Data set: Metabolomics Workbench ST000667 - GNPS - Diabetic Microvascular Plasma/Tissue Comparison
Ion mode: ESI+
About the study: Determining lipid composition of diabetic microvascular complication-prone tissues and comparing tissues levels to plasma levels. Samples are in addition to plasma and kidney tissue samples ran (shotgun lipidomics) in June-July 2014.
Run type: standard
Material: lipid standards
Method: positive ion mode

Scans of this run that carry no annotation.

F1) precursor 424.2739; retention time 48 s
[[105.0695,4%] [116.9686,9%] [134.9802,4%] [195.0367,50%] [230.2478,100%] [239.1512,6%] [407.1461,10%]]

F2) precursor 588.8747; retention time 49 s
[[172.8631,4%] [174.8587,3%] [210.9227,6%] [264.8649,4%] [266.8656,5%] [356.8736,5%] [358.8625,11%] [528.8564,100%] [530.8639,3%] [546.8710,27%]]

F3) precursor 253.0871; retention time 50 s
[[59.0628,32%] [88.9368,3%] [114.9517,4%] [116.9682,79%] [134.9786,6%] [195.0352,100%] [236.1692,3%] [253.0868,18%]]

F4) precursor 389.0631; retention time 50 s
[[116.9673,31%] [134.9772,4%] [195.0354,100%] [371.0535,19%] [389.0638,8%]]

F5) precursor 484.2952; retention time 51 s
[[175.0147,4%] [231.0764,5%] [242.2458,7%] [290.2691,100%] [355.2030,12%] [411.2671,31%]]

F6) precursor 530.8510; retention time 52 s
[[172.8638,8%] [174.8611,13%] [210.9238,7%] [212.9106,3%] [228.9368,6%] [230.8806,4%] [266.8615,9%] [337.2347,5%] [358.8691,13%] [360.8743,8%] [376.8842,11%] [382.9180,3%] [512.8810,4%] [530.8517,100%]]

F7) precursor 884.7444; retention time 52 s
[[432.8841,12%] [433.8858,5%] [434.8835,12%] [435.8939,5%] [450.8729,23%] [450.9354,3%] [451.9072,4%] [452.8701,98%] [454.8667,100%] [456.8640,22%] [472.8792,3%] [867.5902,4%] [884.7511,48%]]

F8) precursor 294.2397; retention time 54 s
[[115.0385,9%] [157.0496,32%] [161.0958,44%] [165.0538,14%] [179.1076,7%] [195.0348,16%] [203.1043,42%] [221.1163,100%] [234.0223,7%] [277.1285,15%] [277.1781,27%] [277.2136,7%] [277.2387,7%] [294.2400,76%]]

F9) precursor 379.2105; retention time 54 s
[[98.9850,27%] [172.9465,10%] [208.9557,11%] [210.9524,24%] [212.9443,10%] [214.9532,100%] [232.9630,20%] [256.9612,31%] [257.0000,15%] [258.9475,25%] [258.9675,11%] [275.0115,13%] [319.0072,14%] [322.9180,68%]]

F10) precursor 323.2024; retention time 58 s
[[59.0610,12%] [98.9787,28%] [104.9928,27%] [119.0831,23%] [133.0619,21%] [159.0312,31%] [161.0944,56%] [163.1139,29%] [202.9690,16%] [218.9704,14%] [220.9799,11%] [262.9815,100%] [274.9710,13%] [323.1993,98%]]

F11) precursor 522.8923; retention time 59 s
[[75.0014,7%] [93.0116,6%] [98.9855,14%] [105.0677,3%] [110.9783,3%] [167.0078,4%] [208.9509,23%] [210.9536,12%] [318.9217,14%] [320.9113,6%] [320.9267,19%] [356.8889,4%] [505.2411,9%] [522.8896,100%]]

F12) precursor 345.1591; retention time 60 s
[[59.0635,11%] [162.0988,31%] [163.0760,12%] [164.0801,27%] [165.0022,14%] [165.0809,23%] [181.0159,24%] [199.0268,20%] [216.0311,11%] [225.0477,8%] [262.9753,23%] [282.9761,16%] [328.0849,100%] [328.2135,8%]]

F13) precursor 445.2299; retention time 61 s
[[59.0638,23%] [202.9621,5%] [220.9763,13%] [280.9771,3%] [296.9559,1%] [296.9955,8%] [315.0865,2%] [324.9960,2%] [333.0843,1%] [333.0995,4%] [341.0127,1%] [384.9613,4%] [428.3029,1%] [445.2339,100%]]

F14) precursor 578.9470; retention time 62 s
[[59.0630,81%] [237.0816,11%] [332.9305,4%] [354.8949,2%] [374.9460,3%] [436.9536,4%] [454.9886,6%] [456.9242,14%] [456.9641,4%] [458.9339,6%] [518.9437,4%] [578.9479,100%]]

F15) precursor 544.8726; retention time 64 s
[[77.0109,1%] [98.9855,4%] [208.9553,2%] [210.9512,2%] [211.9535,1%] [322.9199,1%] [322.9318,1%] [342.8954,3%] [526.8847,10%] [527.8853,22%] [527.9132,3%] [544.8722,100%]]

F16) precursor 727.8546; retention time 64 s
[[172.9735,11%] [282.9452,16%] [392.9121,20%] [708.5629,3%] [710.8291,100%] [727.8531,21%]]

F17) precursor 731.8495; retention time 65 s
[[172.9754,10%] [174.9719,3%] [282.9456,5%] [284.9435,7%] [394.9128,13%] [396.9068,5%] [714.8210,100%] [731.8488,17%]]

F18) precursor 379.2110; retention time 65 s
[[149.0217,20%] [172.9435,10%] [198.9546,6%] [214.9548,100%] [232.9597,21%] [256.9641,25%] [257.0006,23%] [257.9665,8%] [258.9570,14%] [258.9700,17%] [275.0067,15%] [283.9990,5%] [319.0078,5%] [319.1445,10%]]

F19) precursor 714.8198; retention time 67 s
[[172.9743,20%] [195.0362,9%] [282.9461,12%] [284.9404,10%] [392.9069,4%] [394.9078,11%] [396.9072,7%] [473.7571,1%] [486.8370,4%] [506.8703,3%] [592.8504,1%] [592.8917,4%] [608.8708,2%] [714.8218,100%]]

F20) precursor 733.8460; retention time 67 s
[[172.9764,10%] [174.9739,5%] [282.9461,4%] [284.9406,8%] [394.9131,7%] [396.9052,9%] [398.9094,4%] [716.8205,100%] [733.8367,19%]]

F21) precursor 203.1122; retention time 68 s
[[61.9311,13%] [82.9978,100%] [101.0092,65%] [101.0266,11%] [102.9540,12%] [111.0025,11%] [119.0214,34%] [128.9497,12%] [143.0145,16%] [143.0552,54%] [143.0764,13%] [161.0311,14%] [161.0622,22%] [186.1194,26%]]

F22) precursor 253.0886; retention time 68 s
[[59.0625,50%] [88.9358,4%] [116.9681,86%] [134.9795,5%] [195.0346,100%] [253.0890,12%]]

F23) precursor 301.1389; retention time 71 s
[[98.9752,1%] [116.0324,2%] [116.0489,2%] [180.9771,37%] [188.9922,3%] [189.0073,2%] [198.9874,5%] [240.9944,3%] [241.0328,7%] [266.2157,4%] [282.9833,4%] [284.1736,6%] [284.2213,30%] [301.1408,100%]]

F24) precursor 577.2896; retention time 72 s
[[59.0626,10%] [89.0586,2%] [133.0817,1%] [195.0319,3%] [239.0079,2%] [278.2225,3%] [338.9660,1%] [346.8716,1%] [374.9310,3%] [456.9417,13%] [526.0069,1%] [560.3771,2%] [560.3921,5%] [577.2894,100%]]

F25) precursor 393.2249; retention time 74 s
[[128.9519,11%] [149.0225,100%] [150.0237,9%] [167.0302,28%] [216.9474,32%] [272.9482,17%] [288.9581,13%] [291.1057,17%] [332.9451,32%] [332.9586,32%] [333.0290,15%] [342.0065,37%] [374.9461,24%] [393.2252,42%]]

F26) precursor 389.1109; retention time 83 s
[[116.9678,28%] [134.9797,4%] [149.0450,8%] [195.0358,100%] [207.0321,21%] [223.0636,29%] [225.0436,7%] [281.0511,21%] [297.0822,10%] [299.0632,4%] [371.0557,22%] [389.1111,4%]]

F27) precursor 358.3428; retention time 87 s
[[100.0757,5%] [256.9633,12%] [282.2763,4%] [300.2892,100%] [309.2060,4%] [341.0928,35%]]

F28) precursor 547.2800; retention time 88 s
[[59.0627,19%] [133.0844,2%] [292.2358,2%] [336.2478,1%] [403.2293,3%] [404.2374,2%] [427.0029,3%] [427.0258,1%] [486.9746,2%] [487.0440,2%] [502.9275,2%] [530.3751,8%] [545.5083,1%] [547.2794,100%]]

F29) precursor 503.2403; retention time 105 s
[[105.0700,16%] [119.0472,5%] [119.0847,25%] [133.0650,5%] [195.0359,5%] [320.8684,6%] [323.2269,12%] [338.9431,7%] [341.2374,6%] [383.1487,4%] [383.1895,4%] [396.9360,5%] [398.9427,12%] [503.2430,100%]]

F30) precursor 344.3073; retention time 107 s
[[58.0675,4%] [153.0695,2%] [215.0246,3%] [233.0363,2%] [251.0447,2%] [268.3011,14%] [327.0098,2%] [327.0784,49%] [327.2018,3%] [344.3071,100%]]
